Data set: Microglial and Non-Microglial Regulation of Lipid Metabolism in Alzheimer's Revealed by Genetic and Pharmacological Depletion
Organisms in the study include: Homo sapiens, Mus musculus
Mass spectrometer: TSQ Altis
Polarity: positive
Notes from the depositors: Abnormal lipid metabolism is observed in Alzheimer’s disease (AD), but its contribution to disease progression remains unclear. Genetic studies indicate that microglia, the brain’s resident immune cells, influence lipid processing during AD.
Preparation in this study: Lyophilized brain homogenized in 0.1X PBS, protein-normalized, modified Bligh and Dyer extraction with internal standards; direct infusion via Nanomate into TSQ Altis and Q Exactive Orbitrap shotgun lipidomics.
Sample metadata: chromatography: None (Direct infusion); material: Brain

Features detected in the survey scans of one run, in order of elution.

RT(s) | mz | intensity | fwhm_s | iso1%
57 | 707.4 | 8.3e5 | 5 | -
57 | 708.6 | 6.8e5 | 6 | -
57 | 706.5 | 6.5e5 | 12 | -
57 | 819.3 | 5.1e5 | 244 | -
57 | 533.1 | 5.1e5 | 33 | -
57 | 829.9 | 5.1e5 | 245 | -
57 | 618.4 | 4.9e5 | 258 | -
57 | 901.6 | 4.8e5 | 248 | -
57 | 751.1 | 4.8e5 | 246 | -
57 | 747.4 | 4.7e5 | 275 | -
57 | 573.7 | 4.6e5 | 3 | -
57 | 524.7 | 4.5e5 | 6 | -
57 | 596.8 | 4.5e5 | 4 | -
57 | 727.0 | 4.2e5 | 4 | -
57 | 510.1 | 4.2e5 | 7 | -
57 | 623.9 | 4.1e5 | 247 | -
57 | 952.9 | 4.0e5 | 254 | -
58 | 779.7 | 8.3e5 | 244 | -
58 | 804.0 | 6.5e5 | 248 | -
58 | 856.5 | 6.5e5 | 258 | -
58 | 876.4 | 5.6e5 | 257 | -
58 | 936.0 | 4.6e5 | 11 | -
58 | 622.3 | 4.6e5 | 247 | -
58 | 871.5 | 4.3e5 | 5 | -
58 | 745.7 | 4.3e5 | 255 | -
58 | 588.5 | 4.3e5 | 4 | -
58 | 664.6 | 4.3e5 | 254 | -
58 | 629.3 | 4.3e5 | 246 | -
58 | 663.3 | 4.2e5 | 274 | -
58 | 864.5 | 4.2e5 | 280 | -
58 | 822.3 | 4.0e5 | 6 | 81
58 | 586.6 | 3.9e5 | 4 | -
58 | 778.8 | 5.3e5 | 247 | -
58 | 961.5 | 4.9e5 | 3 | -
58 | 732.4 | 4.7e5 | 255 | -
58 | 902.3 | 4.3e5 | 5 | -
58 | 674.9 | 4.2e5 | 250 | -
58 | 805.9 | 4.2e5 | 247 | -
58 | 555.9 | 4.2e5 | 10 | -
58 | 607.7 | 4.0e5 | 252 | -
58 | 602.0 | 4.0e5 | 251 | -
58 | 554.0 | 3.9e5 | 18 | -
58 | 929.2 | 3.9e5 | 248 | -
59 | 866.5 | 8.5e5 | 256 | -
59 | 705.1 | 6.3e5 | 247 | -
59 | 762.6 | 6.1e5 | 267 | -
59 | 633.5 | 5.1e5 | 5 | -
59 | 820.8 | 5.1e5 | 245 | -
59 | 870.3 | 4.6e5 | 253 | -
59 | 554.7 | 4.6e5 | 12 | -
59 | 631.6 | 4.5e5 | 246 | -
59 | 560.1 | 4.4e5 | 12 | -
59 | 832.2 | 4.4e5 | 3 | -
59 | 845.3 | 4.2e5 | 247 | -
59 | 975.2 | 4.0e5 | 5 | -
59 | 934.0 | 4.0e5 | 248 | -
59 | 905.4 | 3.9e5 | 253 | -
59 | 721.4 | 7.0e5 | 253 | -
59 | 699.7 | 6.9e5 | 244 | -
59 | 550.9 | 6.6e5 | 6 | -
59 | 915.7 | 6.2e5 | 252 | -
59 | 914.6 | 5.3e5 | 245 | -
59 | 653.4 | 5.0e5 | 264 | -
59 | 762.2 | 4.8e5 | 246 | -
59 | 698.7 | 4.6e5 | 260 | -
59 | 917.6 | 4.5e5 | 259 | 85
59 | 728.6 | 4.2e5 | 249 | -
59 | 907.9 | 4.1e5 | 247 | 79
59 | 828.1 | 4.1e5 | 248 | -
59 | 718.5 | 4.1e5 | 247 | -
59 | 748.2 | 4.1e5 | 244 | -
59 | 883.8 | 4.0e5 | 251 | -
60 | 944.7 | 6.6e5 | 273 | -
60 | 649.2 | 6.1e5 | 251 | -
60 | 786.2 | 5.8e5 | 243 | -
60 | 750.3 | 5.7e5 | 259 | -
60 | 593.4 | 5.0e5 | 4 | -
60 | 811.3 | 5.0e5 | 246 | -
60 | 661.1 | 4.9e5 | 244 | -
60 | 803.1 | 4.7e5 | 246 | -
60 | 698.3 | 4.5e5 | 250 | -
60 | 720.7 | 4.2e5 | 249 | -
60 | 648.6 | 4.2e5 | 254 | -
60 | 889.3 | 4.1e5 | 245 | -
60 | 925.7 | 4.0e5 | 262 | 87
60 | 852.6 | 1.0e6 | 243 | 69
60 | 851.6 | 8.0e5 | 243 | -
60 | 678.4 | 4.5e5 | 258 | -
60 | 763.3 | 4.3e5 | 244 | -
301 | 639.5 | 4.8e5 | 266 | -
302 | 891.5 | 5.0e5 | 3 | 89
303 | 647.4 | 7.5e5 | 4 | -
303 | 645.4 | 7.2e5 | 3 | -
304 | 650.4 | 7.6e5 | 6 | -
304 | 878.5 | 7.1e5 | 265 | -
304 | 877.5 | 4.8e5 | 264 | -
305 | 654.4 | 8.3e5 | 3 | -
306 | 625.1 | 7.2e5 | 280 | -
307 | 801.7 | 4.4e5 | 6 | -
308 | 600.4 | 6.3e5 | 4 | -
